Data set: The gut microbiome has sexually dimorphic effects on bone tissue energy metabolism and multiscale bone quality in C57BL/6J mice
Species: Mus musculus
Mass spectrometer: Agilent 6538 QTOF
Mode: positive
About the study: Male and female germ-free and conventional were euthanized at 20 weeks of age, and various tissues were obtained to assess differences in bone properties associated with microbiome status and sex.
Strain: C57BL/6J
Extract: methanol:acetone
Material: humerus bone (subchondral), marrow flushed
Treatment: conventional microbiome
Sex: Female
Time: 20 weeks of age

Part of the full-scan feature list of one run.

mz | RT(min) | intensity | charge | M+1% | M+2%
103.127 | 0.18 | 1.5e4 | - | - | -
430.908 | 0.18 | 1.1e4 | - | - | -
362.924 | 0.18 | 1.1e4 | - | - | -
148.110 | 0.18 | 1.0e4 | 1 | 14 | -
294.932 | 0.23 | 2.1e4 | - | - | -
150.123 | 0.28 | 2.2e4 | 1 | 20 | -
108.077 | 0.28 | 1.3e4 | - | - | -
162.123 | 0.34 | 1.1e4 | 1 | 19 | -
362.924 | 0.39 | 1.1e4 | - | - | -
261.128 | 0.46 | 1.1e4 | - | - | -
565.324 | 0.89 | 2.9e4 | - | - | -
419.179 | 0.89 | 1.6e4 | - | - | -
472.353 | 0.98 | 3.7e5 | 1 | 33 | -
625.385 | 1.00 | 3.4e6 | 1 | 33 | 7
581.354 | 1.00 | 2.6e6 | 1 | 34 | -
537.333 | 1.00 | 1.9e6 | 1 | 29 | -
604.438 | 1.00 | 1.8e6 | 1 | 36 | -
648.459 | 1.00 | 1.7e6 | 1 | 35 | -
560.407 | 1.00 | 1.5e6 | 1 | 32 | -
493.306 | 1.00 | 1.3e6 | 1 | 27 | -
576.401 | 1.00 | 1.3e6 | 1 | 34 | 7
460.262 | 1.00 | 1.1e6 | 1 | 27 | -
851.391 | 1.00 | 1.0e6 | 1 | 53 | 16
415.208 | 1.00 | 8.5e5 | 1 | 26 | -
516.380 | 1.00 | 7.8e5 | 1 | 31 | -
532.379 | 1.00 | 6.0e5 | 1 | 34 | -
449.279 | 1.00 | 4.5e5 | 1 | 25 | -
119.082 | 1.00 | 2.2e5 | - | - | -
641.358 | 1.00 | 2.1e5 | 1 | 33 | -
488.352 | 1.00 | 1.8e5 | 1 | 36 | -
405.255 | 1.00 | 1.7e5 | - | - | -
597.336 | 1.00 | 1.6e5 | - | - | -
400.334 | 1.00 | 1.1e5 | - | - | -
428.328 | 1.00 | 9.5e4 | - | - | -
553.308 | 1.00 | 7.1e4 | - | - | -
103.952 | 1.00 | 6.2e4 | - | - | -
268.205 | 1.00 | 6.0e4 | - | - | -
230.245 | 1.00 | 5.7e4 | - | - | -
281.133 | 1.00 | 4.6e4 | - | - | -
669.410 | 1.02 | 2.1e6 | 1 | 36 | 8
437.190 | 1.02 | 1.8e6 | - | - | -
620.428 | 1.02 | 1.7e6 | 1 | 35 | 8
245.133 | 1.02 | 1.4e6 | 1 | 10 | -
713.437 | 1.02 | 9.4e5 | 1 | 40 | 10
124.086 | 1.02 | 4.0e5 | - | - | -
100.109 | 1.02 | 6.5e4 | - | - | -
664.453 | 1.05 | 1.9e6 | 1 | 37 | 9
289.155 | 1.05 | 5.2e5 | 1 | 14 | -
757.458 | 1.05 | 3.8e5 | 1 | 42 | -
438.187 | 1.05 | 3.7e5 | 1 | 24 | -
685.386 | 1.05 | 2.1e5 | 1 | 36 | -
136.110 | 1.05 | 1.6e5 | - | - | -
720.515 | 1.05 | 8.7e4 | - | - | -
122.095 | 1.07 | 5.7e5 | - | - | -
488.290 | 1.07 | 1.7e5 | 1 | 33 | -
453.164 | 1.07 | 1.5e5 | 1 | 29 | -
544.411 | 1.07 | 2.9e4 | - | - | -
313.239 | 1.09 | 2.2e4 | - | - | -
708.476 | 1.12 | 1.2e6 | 1 | 40 | 10
102.127 | 1.12 | 3.1e5 | 1 | 8 | -
729.410 | 1.12 | 1.5e5 | 1 | 38 | -
312.230 | 1.12 | 1.3e5 | - | - | -
764.539 | 1.12 | 4.2e4 | - | - | -
231.117 | 1.12 | 2.8e4 | - | - | -
736.510 | 1.14 | 8.2e5 | 1 | 39 | 10
628.336 | 1.16 | 1.2e5 | 1 | 37 | -
562.417 | 1.18 | 4.7e4 | - | - | -
215.139 | 1.18 | 2.1e4 | - | - | -
108.077 | 1.18 | 1.9e4 | - | - | -
752.509 | 1.23 | 4.5e5 | 1 | 42 | 11
773.440 | 1.23 | 5.7e4 | 1 | 43 | -
243.117 | 1.23 | 2.7e4 | - | - | -
780.536 | 1.25 | 7.2e5 | 1 | 42 | 11
670.599 | 1.25 | 1.9e4 | - | - | -
604.438 | 1.27 | 1.3e6 | 1 | 36 | 8
400.250 | 1.30 | 2.8e4 | - | - | -
732.542 | 1.30 | 1.9e4 | - | - | -
706.469 | 1.30 | 1.5e4 | - | - | -
356.223 | 1.30 | 1.4e4 | - | - | -
648.459 | 1.32 | 1.9e6 | 1 | 36 | 8
192.155 | 1.32 | 1.4e6 | 1 | 9 | -
174.143 | 1.32 | 5.9e5 | - | - | -
356.256 | 1.32 | 1.1e5 | 1 | 18 | -
156.135 | 1.32 | 9.6e4 | - | - | -
175.150 | 1.32 | 6.4e4 | - | - | -
342.205 | 1.32 | 2.9e4 | - | - | -
444.272 | 1.32 | 2.9e4 | - | - | -
298.220 | 1.32 | 1.8e4 | - | - | -
231.080 | 1.32 | 1.7e4 | - | - | -
116.106 | 1.34 | 6.1e4 | - | - | -
474.252 | 1.34 | 5.2e4 | - | - | -
134.113 | 1.34 | 5.1e4 | - | - | -
267.056 | 1.34 | 3.7e4 | - | - | -
262.196 | 1.34 | 2.5e4 | - | - | -
642.362 | 1.34 | 2.4e4 | - | - | -
627.387 | 1.34 | 2.4e4 | - | - | -
600.460 | 1.34 | 2.1e4 | - | - | -
794.522 | 1.34 | 1.7e4 | - | - | -
824.562 | 1.37 | 4.5e5 | 1 | 44 | 13
393.219 | 1.37 | 1.9e4 | - | - | -
326.210 | 1.37 | 1.4e4 | - | - | -
321.123 | 1.39 | 6.1e4 | - | - | -
275.107 | 1.39 | 4.9e4 | - | - | -
817.457 | 1.39 | 3.7e4 | 1 | 45 | -
342.244 | 1.39 | 2.4e4 | - | - | -
275.141 | 1.39 | 2.3e4 | - | - | -
400.285 | 1.39 | 1.8e4 | - | - | -
533.101 | 1.39 | 1.3e4 | - | - | -
692.488 | 1.41 | 1.3e6 | 1 | 38 | 9
669.410 | 1.41 | 4.8e5 | 1 | 36 | 9
685.386 | 1.41 | 1.1e5 | 1 | 39 | -
488.298 | 1.41 | 2.4e4 | - | - | -
418.076 | 1.41 | 1.5e4 | - | - | -
303.135 | 1.41 | 1.4e4 | - | - | -
319.132 | 1.43 | 6.5e4 | - | - | -
386.230 | 1.43 | 2.3e4 | - | - | -
192.020 | 1.43 | 2.2e4 | - | - | -
644.488 | 1.43 | 1.7e4 | - | - | -
204.118 | 1.46 | 7.1e4 | - | - | -
333.182 | 1.46 | 5.2e4 | - | - | -
319.163 | 1.46 | 2.7e4 | - | - | -
440.060 | 1.46 | 1.7e4 | - | - | -
287.059 | 1.46 | 1.3e4 | - | - | -
214.136 | 1.48 | 2.7e5 | 1 | 11 | -
628.336 | 1.48 | 8.2e4 | 1 | 40 | -
363.155 | 1.48 | 3.7e4 | - | - | -
257.097 | 1.48 | 1.5e4 | - | - | -
555.085 | 1.48 | 1.4e4 | - | - | -
421.196 | 1.48 | 1.2e4 | - | - | -
868.586 | 1.50 | 8.5e4 | 1 | 48 | 14
289.036 | 1.50 | 6.9e4 | - | - | -
739.523 | 1.50 | 1.4e4 | - | - | -
708.485 | 1.52 | 5.3e5 | 1 | 40 | 10
737.520 | 1.52 | 2.7e5 | - | - | -
729.410 | 1.52 | 1.1e5 | 1 | 40 | 18
174.010 | 1.52 | 4.9e4 | - | - | -
713.437 | 1.55 | 6.1e5 | 1 | 40 | 10
160.132 | 1.55 | 4.1e4 | - | - | -
195.117 | 1.55 | 2.2e4 | - | - | -
688.513 | 1.55 | 1.2e4 | - | - | -
385.137 | 1.55 | 9.9e3 | - | - | -
840.558 | 1.57 | 7.6e4 | 1 | 45 | 14
660.478 | 1.57 | 1.1e4 | - | - | -
861.487 | 1.59 | 2.1e4 | 1 | 45 | -
391.188 | 1.61 | 1.3e4 | - | - | -
773.440 | 1.64 | 6.9e4 | 1 | 52 | 21
465.222 | 1.64 | 1.3e4 | - | - | -
363.189 | 1.64 | 1.1e4 | - | - | -
757.458 | 1.68 | 6.0e5 | 1 | 43 | 11
752.509 | 1.68 | 3.9e5 | 1 | 45 | 11
173.076 | 1.68 | 3.7e4 | - | - | -
245.133 | 1.77 | 1.5e4 | - | - | -
217.103 | 1.80 | 1.1e6 | 1 | 9 | 1
884.587 | 1.82 | 2.9e4 | 1 | 51 | -
509.252 | 1.82 | 1.4e4 | - | - | -
435.215 | 1.82 | 1.2e4 | - | - | -
796.533 | 1.86 | 1.9e5 | 1 | 47 | 14
438.194 | 1.86 | 1.4e4 | - | - | -
801.487 | 1.89 | 5.4e5 | 1 | 43 | 12
825.571 | 1.89 | 4.9e4 | - | - | -
133.084 | 1.89 | 1.1e4 | - | - | -
753.492 | 1.91 | 2.0e4 | - | - | -
123.054 | 1.93 | 1.2e5 | 1 | 9 | -
239.142 | 1.93 | 6.8e4 | - | - | -
284.203 | 1.93 | 6.3e4 | 1 | 14 | -
175.016 | 1.93 | 1.6e4 | - | - | -
150.993 | 1.93 | 1.0e4 | - | - | -
197.001 | 1.96 | 2.1e5 | 1 | 7 | -
203.011 | 1.96 | 3.1e4 | - | - | -
912.615 | 1.96 | 1.4e4 | 1 | 57 | -
407.182 | 1.98 | 4.0e4 | 1 | 21 | -
429.163 | 1.98 | 2.0e4 | - | - | -
479.241 | 1.98 | 1.1e4 | - | - | -
200.970 | 1.98 | 1.1e4 | - | - | -
553.275 | 2.00 | 1.2e4 | - | - | -
414.981 | 2.02 | 1.0e4 | - | - | -
845.516 | 2.05 | 4.5e5 | 1 | 46 | 13
218.982 | 2.05 | 6.2e4 | - | - | -
261.128 | 2.07 | 3.5e6 | 1 | 10 | 2
138.101 | 2.07 | 7.8e4 | - | - | -
434.250 | 2.07 | 6.2e4 | 2 | 45 | -
110.031 | 2.07 | 3.1e4 | - | - | -
261.437 | 2.07 | 1.4e4 | - | - | -
136.013 | 2.07 | 1.3e4 | - | - | -
475.799 | 2.07 | 1.1e4 | - | - | -
797.515 | 2.09 | 2.4e4 | 1 | 44 | -
261.515 | 2.09 | 1.1e4 | - | - | -
153.039 | 2.11 | 8.1e4 | - | - | -
138.122 | 2.11 | 1.7e4 | - | - | -
328.230 | 2.14 | 3.1e4 | - | - | -
135.001 | 2.16 | 5.0e4 | - | - | -
473.193 | 2.16 | 2.4e4 | - | - | -
283.172 | 2.16 | 1.8e4 | - | - | -
438.194 | 2.16 | 1.5e4 | - | - | -
550.620 | 2.18 | 6.2e4 | 1 | 42 | -
451.212 | 2.18 | 2.7e4 | - | - | -
522.586 | 2.18 | 1.1e4 | - | - | -
670.599 | 2.18 | 1.1e4 | - | - | -
102.088 | 2.21 | 8.0e4 | - | - | -
885.572 | 2.21 | 1.4e4 | - | - | -
277.118 | 2.21 | 1.2e4 | - | - | -
123.154 | 2.21 | 1.0e4 | - | - | -
889.538 | 2.23 | 2.7e5 | 1 | 47 | 14
456.264 | 2.23 | 1.5e5 | 2 | 45 | -
120.101 | 2.23 | 5.6e4 | - | - | -
203.051 | 2.23 | 4.8e4 | - | - | -
517.218 | 2.23 | 1.9e4 | - | - | -
522.594 | 2.23 | 1.1e4 | - | - | -
305.154 | 2.27 | 1.8e6 | 1 | 12 | 2
233.061 | 2.27 | 2.1e4 | - | - | -
841.537 | 2.27 | 2.1e4 | 1 | 45 | -
432.267 | 2.27 | 1.3e4 | - | - | -
195.107 | 2.30 | 2.2e4 | - | - | -
104.990 | 2.30 | 2.2e4 | - | - | -
137.106 | 2.32 | 2.6e4 | - | - | -
977.594 | 2.34 | 3.1e4 | 1 | 54 | -
351.180 | 2.36 | 3.5e4 | - | - | -
372.252 | 2.36 | 3.4e4 | - | - | -
495.231 | 2.36 | 2.0e4 | - | - | -
349.254 | 2.39 | 6.6e4 | - | - | -
251.170 | 2.39 | 3.0e4 | - | - | -
369.425 | 2.39 | 1.7e4 | - | - | -
349.312 | 2.39 | 1.5e4 | - | - | -
478.275 | 2.41 | 1.6e5 | 2 | 53 | -
933.562 | 2.41 | 1.0e5 | 1 | 51 | 15
368.417 | 2.41 | 5.9e4 | - | - | -
312.359 | 2.41 | 1.1e4 | - | - | -
107.965 | 2.43 | 8.1e4 | - | - | -
324.241 | 2.43 | 1.3e4 | - | - | -
475.799 | 2.43 | 1.1e4 | - | - | -
260.925 | 2.43 | 1.0e4 | - | - | -
242.277 | 2.45 | 1.1e4 | - | - | -
349.176 | 2.48 | 1.4e6 | - | - | -
350.184 | 2.48 | 1.9e5 | - | - | -
243.936 | 2.48 | 3.8e4 | - | - | -
454.276 | 2.48 | 2.3e4 | 2 | 45 | -
344.222 | 2.48 | 1.1e4 | - | - | -
327.197 | 2.50 | 1.8e4 | - | - | -
123.088 | 2.52 | 6.3e5 | - | - | -
365.153 | 2.52 | 6.5e4 | 1 | 16 | -
270.975 | 2.55 | 1.8e4 | - | - | -
212.140 | 2.55 | 1.2e4 | - | - | -
226.948 | 2.57 | 4.4e4 | - | - | -
234.976 | 2.57 | 2.0e4 | - | - | -
158.959 | 2.57 | 1.6e4 | - | - | -
212.997 | 2.57 | 1.3e4 | - | - | -
523.310 | 2.57 | 1.2e4 | - | - | -
522.300 | 2.59 | 5.8e4 | 2 | 56 | -
230.245 | 2.59 | 2.8e4 | - | - | -
214.248 | 2.59 | 2.3e4 | - | - | -
416.278 | 2.59 | 1.6e4 | - | - | -
372.238 | 2.59 | 1.3e4 | - | - | -
539.262 | 2.59 | 1.2e4 | - | - | -
394.206 | 2.61 | 2.0e5 | - | - | -
500.290 | 2.61 | 1.3e5 | 2 | 53 | -
508.774 | 2.61 | 2.2e4 | - | - | -
226.152 | 2.61 | 1.1e4 | - | - | -
508.280 | 2.64 | 4.1e4 | 2 | 51 | -
388.249 | 2.64 | 3.2e4 | 1 | 23 | -
498.309 | 2.64 | 2.8e4 | 2 | 57 | -
497.812 | 2.64 | 1.7e4 | - | - | -
130.155 | 2.64 | 1.6e4 | - | - | -
993.566 | 2.64 | 1.1e4 | - | - | -
104.104 | 2.66 | 2.8e6 | 1 | 5 | -
202.987 | 2.66 | 9.1e4 | - | - | -
476.292 | 2.66 | 2.6e4 | 2 | 57 | -
316.980 | 2.66 | 2.0e4 | - | - | -
371.219 | 2.66 | 1.6e4 | - | - | -
361.005 | 2.66 | 9.9e3 | - | - | -
393.206 | 2.68 | 1.2e6 | - | - | -
395.208 | 2.68 | 3.9e4 | - | - | -
411.178 | 2.68 | 2.9e4 | - | - | -
407.014 | 2.68 | 1.7e4 | - | - | -
409.178 | 2.70 | 3.0e5 | - | - | -
181.007 | 2.70 | 2.3e5 | 1 | 8 | -
471.069 | 2.70 | 1.3e4 | - | - | -
313.048 | 2.75 | 8.6e4 | 1 | 13 | -
398.020 | 2.77 | 1.0e4 | - | - | -
137.122 | 2.80 | 1.6e4 | - | - | -
371.159 | 2.80 | 1.1e4 | - | - | -
339.022 | 2.80 | 1.0e4 | - | - | -
110.031 | 2.82 | 6.2e4 | - | - | -
119.032 | 2.82 | 5.7e4 | - | - | -
196.982 | 2.82 | 5.0e4 | - | - | -
559.140 | 2.82 | 2.6e4 | - | - | -
174.998 | 2.82 | 1.9e4 | - | - | -
212.951 | 2.82 | 1.3e4 | - | - | -
140.103 | 2.82 | 1.3e4 | - | - | -
120.017 | 2.82 | 1.3e4 | - | - | -
137.041 | 2.84 | 1.3e6 | 1 | 6 | 1
291.062 | 2.84 | 1.9e5 | 1 | 13 | -
159.025 | 2.84 | 1.9e5 | 1 | 7 | -
530.287 | 2.84 | 5.1e4 | 2 | 53 | -
307.041 | 2.84 | 4.6e4 | - | - | -
329.018 | 2.84 | 3.0e4 | - | - | -
427.105 | 2.84 | 2.5e4 | - | - | -
415.250 | 2.84 | 1.8e4 | - | - | -
519.823 | 2.84 | 1.6e4 | - | - | -
538.277 | 2.84 | 1.5e4 | 2 | 60 | -
449.087 | 2.84 | 1.4e4 | - | - | -
581.128 | 2.84 | 1.0e4 | - | - | -
432.274 | 2.86 | 7.9e4 | 1 | 21 | -
603.105 | 2.86 | 1.1e4 | - | - | -
437.227 | 2.91 | 1.0e6 | 1 | 19 | 4
453.201 | 2.91 | 7.3e5 | 1 | 19 | 10
506.290 | 2.91 | 2.0e4 | 2 | 53 | -
152.115 | 2.91 | 1.5e4 | - | - | -
460.307 | 2.93 | 1.3e4 | - | - | -
166.128 | 2.93 | 1.1e4 | - | - | -
218.962 | 2.95 | 2.1e4 | - | - | -
138.101 | 2.98 | 1.1e5 | - | - | -
369.379 | 2.98 | 1.6e4 | - | - | -
453.164 | 3.00 | 2.9e4 | 1 | 31 | -
139.100 | 3.00 | 1.0e4 | - | - | -
371.159 | 3.02 | 1.4e4 | - | - | -
291.133 | 3.02 | 1.1e4 | - | - | -
124.086 | 3.05 | 8.6e5 | 1 | 8 | -
205.063 | 3.05 | 1.4e5 | 1 | 6 | -
508.774 | 3.05 | 1.1e4 | - | - | -
476.299 | 3.07 | 5.0e4 | 1 | 25 | -
227.048 | 3.07 | 4.5e4 | - | - | -
552.302 | 3.07 | 3.7e4 | 2 | 60 | -
244.072 | 3.07 | 3.0e4 | - | - | -
560.292 | 3.07 | 1.4e4 | 2 | 54 | -
139.104 | 3.09 | 1.1e4 | - | - | -
481.253 | 3.14 | 8.7e5 | 1 | 21 | 5
497.230 | 3.14 | 5.8e5 | 1 | 22 | 11
520.315 | 3.14 | 2.5e4 | 2 | 55 | -
528.302 | 3.14 | 2.4e4 | 2 | 53 | -
504.328 | 3.14 | 1.3e4 | - | - | -
549.241 | 3.16 | 1.7e4 | - | - | -
120.097 | 3.18 | 2.2e4 | - | - | -
138.122 | 3.23 | 2.6e4 | - | - | -
135.001 | 3.25 | 1.7e4 | - | - | -
449.021 | 3.25 | 1.0e4 | - | - | -
574.315 | 3.27 | 2.2e4 | 2 | 65 | -
156.100 | 3.27 | 2.0e4 | - | - | -
520.323 | 3.32 | 2.3e4 | 1 | 29 | -
542.327 | 3.34 | 2.7e4 | 2 | 46 | -
550.318 | 3.36 | 2.5e4 | 2 | 53 | -
593.272 | 3.36 | 2.3e4 | 1 | 29 | -
525.285 | 3.39 | 5.6e5 | - | - | -
541.259 | 3.39 | 4.4e5 | 1 | 25 | 12
526.282 | 3.39 | 1.4e5 | 1 | 22 | 5
105.951 | 3.39 | 7.6e4 | - | - | -
548.353 | 3.39 | 1.2e4 | - | - | -
242.922 | 3.41 | 1.6e4 | - | - | -
217.051 | 3.41 | 1.1e4 | - | - | -
596.325 | 3.41 | 1.1e4 | 2 | 62 | -
103.952 | 3.43 | 1.6e5 | - | - | -
544.313 | 3.43 | 3.7e4 | 2 | 55 | -
572.325 | 3.43 | 1.4e4 | 2 | 78 | -
226.948 | 3.45 | 3.6e4 | - | - | -
152.055 | 3.45 | 1.9e4 | - | - | -
158.959 | 3.45 | 1.1e4 | - | - | -
306.078 | 3.45 | 1.1e4 | - | - | -
150.123 | 3.48 | 3.6e4 | 1 | 14 | -
566.325 | 3.48 | 2.4e4 | 2 | 57 | -
564.341 | 3.48 | 1.6e4 | 2 | 63 | -
192.155 | 3.50 | 4.8e5 | 1 | 11 | 1
174.143 | 3.50 | 2.4e5 | - | - | -
108.077 | 3.50 | 4.4e4 | 1 | 14 | -
156.135 | 3.50 | 4.1e4 | - | - | -
175.150 | 3.50 | 2.7e4 | - | - | -
216.918 | 3.50 | 2.7e4 | - | - | -
116.106 | 3.50 | 2.4e4 | - | - | -
134.093 | 3.50 | 2.1e4 | - | - | -
148.110 | 3.50 | 2.0e4 | - | - | -
162.123 | 3.50 | 1.9e4 | - | - | -
132.099 | 3.50 | 1.2e4 | - | - | -
588.343 | 3.50 | 1.1e4 | 2 | 69 | -
232.891 | 3.50 | 9.9e3 | - | - | -
214.136 | 3.52 | 5.6e5 | 1 | 10 | -
136.110 | 3.52 | 7.5e4 | - | - | -
628.336 | 3.52 | 1.5e4 | - | - | -
122.141 | 3.52 | 1.4e4 | - | - | -
284.179 | 3.54 | 4.3e4 | 1 | 18 | -
134.113 | 3.54 | 2.2e4 | - | - | -
569.309 | 3.57 | 1.6e5 | 1 | 27 | 6
118.120 | 3.57 | 4.0e4 | - | - | -
121.086 | 3.57 | 1.3e4 | - | - | -
262.196 | 3.57 | 1.1e4 | - | - | -
122.095 | 3.59 | 3.7e5 | - | - | -
585.277 | 3.59 | 1.4e5 | 1 | 26 | 13
102.088 | 3.59 | 1.1e5 | 1 | 5 | -
120.101 | 3.59 | 1.1e5 | - | - | -
114.891 | 3.66 | 7.9e4 | - | - | -
160.127 | 3.66 | 5.0e4 | - | - | -
112.895 | 3.68 | 1.6e5 | - | - | -
160.132 | 3.68 | 4.2e4 | 1 | 13 | -
204.118 | 3.68 | 2.6e4 | - | - | -
104.445 | 3.75 | 1.4e4 | - | - | -
104.534 | 3.75 | 9.9e3 | - | - | -
104.104 | 3.77 | 8.1e6 | 1 | 5 | -
104.506 | 3.77 | 1.1e4 | 3 | 35 | -
104.513 | 3.77 | 1.1e4 | - | - | -
594.340 | 3.82 | 1.0e4 | 2 | 72 | -
282.043 | 3.84 | 4.0e4 | 1 | 12 | -
596.325 | 3.84 | 1.4e4 | 2 | 60 | -
112.046 | 3.86 | 5.3e4 | - | - | -
